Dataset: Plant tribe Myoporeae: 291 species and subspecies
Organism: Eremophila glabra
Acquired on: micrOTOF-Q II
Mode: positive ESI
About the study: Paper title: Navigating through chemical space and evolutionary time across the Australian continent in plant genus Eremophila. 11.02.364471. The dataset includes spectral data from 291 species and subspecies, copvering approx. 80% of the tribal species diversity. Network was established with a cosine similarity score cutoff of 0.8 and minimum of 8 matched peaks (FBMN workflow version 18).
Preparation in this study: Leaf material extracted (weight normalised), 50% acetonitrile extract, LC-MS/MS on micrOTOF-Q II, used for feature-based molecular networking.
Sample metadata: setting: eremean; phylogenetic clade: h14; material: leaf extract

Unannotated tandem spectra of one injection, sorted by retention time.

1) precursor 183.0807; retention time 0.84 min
[104.109] 94
[103.036] 50
[99.044] 95
[87.043] 82
[85.029] 310
[83.049] 224
[81.034] 98
[73.030] 52
[71.012] 52
[69.033] 999
[61.032] 73
[57.032] 66

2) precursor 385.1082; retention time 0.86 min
[385.112] 129
[293.147] 20
[281.069] 23
[205.068] 999
[203.052] 29
[202.059] 137

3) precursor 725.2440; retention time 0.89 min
[467.217] 21
[365.113] 31
[348.195] 21
[347.105] 45
[345.125] 58
[329.173] 25
[327.106] 32
[310.142] 24
[309.099] 63
[285.097] 30
[267.093] 113
[245.069] 21
[201.137] 23
[201.078] 140
[184.070] 99
[183.066] 999
[166.061] 87
[165.055] 685
[163.061] 39
[147.047] 45
[145.047] 51
[137.055] 27
[127.052] 29
[123.078] 22
[123.044] 122
[119.049] 40
[85.030] 20

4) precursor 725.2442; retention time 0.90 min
[490.302] 28
[347.114] 29
[345.116] 37
[327.102] 41
[310.127] 38
[309.089] 72
[267.088] 72
[201.080] 89
[184.070] 65
[183.067] 999
[166.056] 86
[165.056] 683
[163.062] 28
[147.043] 38
[145.057] 51
[137.061] 73
[123.043] 173

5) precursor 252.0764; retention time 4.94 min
[206.074] 89
[192.080] 65
[188.073] 118
[146.060] 135
[121.083] 84
[120.082] 999
[107.085] 49
[93.071] 49

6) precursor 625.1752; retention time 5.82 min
[480.122] 190
[479.119] 550
[318.075] 193
[317.067] 999
[127.033] 55
[85.027] 80

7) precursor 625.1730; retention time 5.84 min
[481.111] 61
[480.124] 188
[479.354] 55
[479.119] 596
[318.067] 184
[317.067] 999
[315.057] 51
[282.163] 55
[147.070] 65
[71.049] 57

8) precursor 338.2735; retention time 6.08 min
[181.178] 223
[180.176] 999
[177.058] 131
[145.031] 48
[110.091] 57
[101.074] 117

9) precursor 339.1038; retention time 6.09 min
[181.176] 155
[180.176] 999
[177.054] 130
[145.024] 44
[110.091] 40
[101.073] 48

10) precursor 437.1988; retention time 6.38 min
[243.157] 110
[187.132] 53
[171.147] 61
[170.124] 111
[169.207] 53
[169.122] 999
[163.040] 59
[151.111] 82
[141.135] 89
[141.016] 88
[134.108] 54
[133.103] 71
[124.122] 65
[123.117] 691
[97.099] 148
[95.086] 98
[81.067] 121

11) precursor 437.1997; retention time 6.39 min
[346.174] 51
[345.149] 59
[261.173] 48
[243.158] 101
[239.128] 51
[170.122] 136
[169.123] 999
[163.041] 67
[159.030] 43
[151.145] 57
[151.113] 101
[141.130] 60
[141.021] 90
[124.118] 47
[123.117] 496
[107.082] 49
[97.103] 106
[95.088] 74
[93.073] 44
[85.029] 61
[81.070] 118
[67.050] 44

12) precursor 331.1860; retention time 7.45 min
[315.198] 208
[314.174] 136
[313.295] 70
[313.181] 635
[297.184] 81
[295.170] 96
[257.118] 109
[244.101] 98
[243.103] 999
[241.119] 57
[239.143] 57
[232.103] 60
[231.097] 58
[229.093] 59
[227.139] 149
[225.086] 64
[223.122] 54
[211.082] 62
[199.112] 100
[173.087] 51
[171.082] 68
[170.059] 64
[83.084] 70
